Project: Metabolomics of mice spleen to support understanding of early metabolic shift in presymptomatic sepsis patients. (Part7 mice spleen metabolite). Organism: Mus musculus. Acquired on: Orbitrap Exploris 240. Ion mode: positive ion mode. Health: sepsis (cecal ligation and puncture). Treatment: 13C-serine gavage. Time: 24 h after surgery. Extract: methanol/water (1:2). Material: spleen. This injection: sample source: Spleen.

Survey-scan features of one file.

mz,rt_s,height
417.246,305,1.2e6
391.719,305,1.1e6
437.772,305,8.1e5
307.122,305,7.0e5
501.266,305,4.0e5
274.176,306,2.1e6
314.091,306,2.0e6
630.998,306,1.7e6
402.271,306,1.1e6
223.118,306,8.9e5
627.175,306,7.6e5
199.144,306,5.7e5
421.722,306,5.5e5
245.100,306,3.8e5
290.135,306,2.9e5
359.265,306,1.6e6
269.113,306,1.2e6
303.166,306,8.9e5
374.240,306,5.3e5
599.971,306,5.2e5
446.236,306,4.8e5
529.273,306,3.9e5
86.096,307,3.2e6
306.081,307,1.7e6
488.235,307,1.2e6
326.182,307,1.2e6
435.740,307,8.1e5
418.230,307,5.8e5
420.230,307,4.4e5
276.138,307,3.8e5
322.055,307,3.6e5
332.182,308,1.8e6
361.244,308,1.5e6
596.267,308,1.1e6
331.198,308,5.9e5
556.236,308,5.7e5
442.277,308,4.9e5
401.214,308,4.6e5
364.873,308,4.2e5
271.075,308,3.4e5
484.954,308,1.8e6
405.271,308,1.6e6
225.121,308,1.6e6
732.954,308,1.1e6
546.806,308,7.5e5
726.927,308,5.8e5
207.080,308,5.2e5
528.799,308,4.3e5
430.228,308,3.7e5
761.465,308,3.6e5
204.136,308,3.4e5
303.064,308,3.0e5
488.972,309,2.0e6
268.127,309,9.6e5
507.979,309,8.5e5
147.076,309,7.3e5
89.060,309,6.9e5
239.103,309,6.2e5
229.118,309,6.1e5
444.779,309,4.7e5
302.111,309,4.2e5
342.166,309,4.2e5
286.176,309,3.8e5
485.236,309,2.9e5
344.674,309,2.8e5
151.096,310,1.9e6
241.118,310,1.1e6
296.124,310,1.1e6
258.145,310,9.6e5
240.134,310,9.5e5
368.229,310,6.4e5
245.113,310,4.4e5
381.213,310,4.2e5
533.293,310,4.1e5
378.081,310,3.1e5
259.129,310,9.8e5
666.386,310,7.0e5
455.225,310,6.3e5
498.231,310,4.8e5
444.593,310,4.1e5
292.169,311,3.1e6
551.303,311,2.4e6
187.108,311,2.4e6
467.225,311,2.2e6
177.087,311,7.0e5
314.111,311,6.9e5
138.043,311,4.5e5
495.290,311,4.2e5
619.354,311,3.8e5
403.230,311,3.0e5
550.223,312,3.0e6
573.648,312,2.6e6
90.055,312,1.8e6
253.118,312,1.8e6
114.055,312,1.0e6
291.049,312,1.0e6
203.103,312,7.5e5
359.204,312,5.6e5
430.738,312,5.2e5
859.969,312,4.6e5
345.213,312,4.5e5
567.101,312,4.5e5
369.140,312,4.4e5
490.287,312,3.4e5
243.183,312,3.3e5
225.084,312,2.9e5
604.349,312,2.8e5
275.075,312,3.2e6
334.690,312,9.1e5
159.028,312,4.6e5
430.488,312,4.3e5
417.246,312,2.9e5
362.086,313,9.3e5
527.980,313,8.8e5
262.645,313,6.1e5
302.195,313,6.0e5
524.282,313,5.8e5
344.205,313,4.6e5
99.044,313,2.8e5
310.140,314,2.1e6
208.133,314,9.4e5
555.252,314,7.7e5
431.214,314,3.7e5
211.105,314,1.9e6
331.234,314,1.5e6
441.209,314,9.6e5
478.251,314,7.2e5
389.251,314,4.8e5
345.250,314,4.7e5
290.135,314,4.6e5
289.048,314,4.5e5
357.250,314,4.1e5
272.124,314,3.3e5
329.182,314,3.3e5
513.964,314,3.1e5
454.240,314,2.9e5
365.218,315,1.5e6
372.671,315,9.8e5
629.325,315,9.7e5
451.230,315,8.3e5
354.214,315,6.0e5
429.188,315,5.3e5
375.260,315,4.8e5
190.121,315,4.8e5
431.159,315,4.8e5
239.648,315,4.0e5
73.084,315,3.8e5
549.617,315,3.1e5
177.102,316,2.9e6
290.086,316,2.1e6
324.192,316,1.7e6
535.201,316,1.6e6
302.182,316,1.5e6
669.295,316,1.3e6
407.250,316,1.1e6
345.213,316,1.0e6
557.183,316,9.7e5
395.229,316,8.7e5
153.054,316,5.7e5
306.060,316,4.5e5
153.041,316,4.3e5
488.259,316,3.9e5
430.314,316,3.9e5
120.066,317,2.0e6
283.129,317,1.6e6
260.160,317,1.5e6
241.116,317,1.2e6
486.230,317,1.0e6
201.123,317,7.7e5
288.155,317,7.3e5
447.270,317,4.9e5
546.325,317,4.7e5
171.113,317,4.6e5
442.748,317,4.3e5
215.660,317,4.2e5
727.860,317,3.6e5
364.742,317,1.6e6
389.209,317,8.0e5
482.708,317,7.7e5
327.190,317,6.7e5
348.177,317,6.1e5
466.739,317,3.3e5
516.770,317,3.2e5
373.701,318,3.0e6
260.197,318,1.8e6
359.240,318,7.0e5
237.090,318,3.4e5
279.690,318,3.2e5
578.628,318,3.0e5
346.197,319,1.3e6
333.192,319,1.2e6
387.272,319,7.3e5
229.663,319,7.1e5
661.316,319,7.0e5
469.965,319,4.8e5
414.271,319,4.3e5
120.081,319,3.2e5
746.395,319,3.1e5
423.746,319,2.8e5
320.175,319,2.0e6
